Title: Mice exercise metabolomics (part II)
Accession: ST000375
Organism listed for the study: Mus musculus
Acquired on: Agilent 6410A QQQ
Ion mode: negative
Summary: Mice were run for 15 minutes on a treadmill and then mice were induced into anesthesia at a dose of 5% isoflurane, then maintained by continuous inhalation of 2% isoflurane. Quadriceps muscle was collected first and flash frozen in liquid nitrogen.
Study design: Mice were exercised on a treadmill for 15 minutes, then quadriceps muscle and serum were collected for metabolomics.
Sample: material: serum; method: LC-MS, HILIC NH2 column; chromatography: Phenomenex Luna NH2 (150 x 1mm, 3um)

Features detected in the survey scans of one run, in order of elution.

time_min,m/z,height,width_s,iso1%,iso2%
11.96,330.920,7.9e2,7,-,-
11.99,327.018,1.2e3,24,-,-
11.99,330.974,6.6e2,13,-,-
12.01,235.182,6.9e2,9,-,-
12.03,347.090,8.1e2,42,-,-
12.03,314.903,6.6e2,11,-,-
12.03,211.933,6.6e2,8,-,-
12.04,250.981,1.2e3,62,-,-
12.04,174.830,8.0e2,136,-,-
12.04,334.149,6.4e2,30,-,-
12.08,168.837,1.1e3,30,-,-
12.08,208.070,7.6e2,6,-,-
12.08,389.122,6.9e2,17,-,-
12.09,345.091,1.8e3,85,-,-
12.09,170.834,1.6e3,187,-,-
12.09,227.201,6.9e2,13,-,-
12.09,503.271,6.8e2,22,-,-
12.11,136.936,9.0e2,16,-,-
12.11,388.136,7.7e2,32,-,-
12.11,501.267,6.8e2,27,-,-
12.13,172.833,1.4e3,86,-,-
12.13,176.984,1.1e3,37,-,-
12.13,288.067,8.3e2,18,-,-
12.13,230.985,6.9e2,14,-,-
12.13,806.993,6.5e2,16,-,-
12.13,209.067,6.4e2,24,-,-
12.16,161.843,1.1e3,36,-,-
12.18,250.045,7.4e2,16,-,-
12.19,288.070,1.1e3,11,-,-
12.24,967.001,2.0e3,271,-,-
12.24,134.867,1.1e3,7,-,-
12.24,330.919,8.8e2,5,-,-
12.26,331.107,1.1e3,21,-,-
12.26,329.093,7.3e2,30,-,-
12.26,211.932,7.0e2,15,-,-
12.28,248.046,2.1e3,27,-,-
12.28,503.276,7.2e2,12,-,-
12.29,195.034,9.2e2,18,-,-
12.31,209.064,8.1e2,16,-,-
12.31,136.938,7.7e2,11,-,-
12.31,235.181,6.4e2,10,-,-
12.33,250.041,1.0e3,20,-,-
12.33,284.270,7.3e2,63,-,-
12.36,250.984,1.3e3,17,-,-
12.36,347.091,9.1e2,12,-,-
12.38,345.090,1.8e3,82,-,-
12.38,327.020,1.3e3,25,-,-
12.38,171.139,1.1e3,13,-,-
12.38,168.840,7.1e2,10,-,-
12.44,285.099,1.2e3,12,-,-
12.44,208.072,7.8e2,18,-,-
12.46,171.137,1.4e3,6,-,-
12.46,214.916,7.4e2,34,-,-
12.51,982.999,1.1e3,57,-,-
12.51,164.837,8.7e2,87,-,-
12.51,230.987,7.6e2,46,-,-
12.53,195.032,7.9e2,10,-,-
12.54,159.847,9.1e2,63,-,-
12.54,292.892,8.3e2,41,-,-
12.54,316.063,8.3e2,27,-,-
12.54,271.160,7.9e2,29,-,-
12.56,116.968,6.7e2,13,-,-
12.58,274.055,2.1e3,7,23,52
12.58,212.936,8.7e2,8,-,-
12.58,329.095,8.0e2,32,-,-
12.59,388.131,7.2e2,12,-,-
12.61,172.833,1.2e3,35,-,-
12.61,227.205,7.0e2,9,-,-
12.61,177.041,6.5e2,14,-,-
12.63,250.984,1.2e3,9,-,-
12.63,256.241,8.7e2,10,-,-
12.64,635.356,7.1e2,57,-,-
12.66,195.036,1.1e3,40,-,-
12.66,289.909,6.4e2,28,-,-
12.66,290.911,6.4e2,8,-,-
12.68,339.035,1.7e3,101,-,-
12.68,983.005,1.0e3,13,-,-
12.68,330.971,6.9e2,12,-,-
12.69,271.158,7.8e2,11,-,-
12.71,470.256,1.2e3,74,-,-
12.71,341.033,7.9e2,80,-,-
12.71,317.093,7.1e2,8,-,-
12.73,487.283,1.3e3,45,-,-
12.73,235.181,8.7e2,31,-,-
12.73,326.029,7.7e2,27,-,-
12.74,288.067,9.6e2,25,-,-
12.74,161.845,9.0e2,31,-,-
12.74,255.822,7.4e2,12,-,-
12.74,417.073,7.2e2,95,-,-
12.76,248.044,1.7e3,15,-,-
12.76,209.069,7.0e2,7,-,-
12.78,136.892,1.4e3,90,-,-
12.83,364.890,1.1e3,30,-,-
12.83,501.262,8.7e2,40,-,-
12.84,157.124,2.0e3,131,-,-
12.84,271.161,7.3e2,4,-,-
12.84,314.906,6.8e2,8,-,-
12.86,258.921,1.6e3,12,-,-
12.86,331.105,1.5e3,28,-,-
12.86,330.919,1.1e3,36,-,-
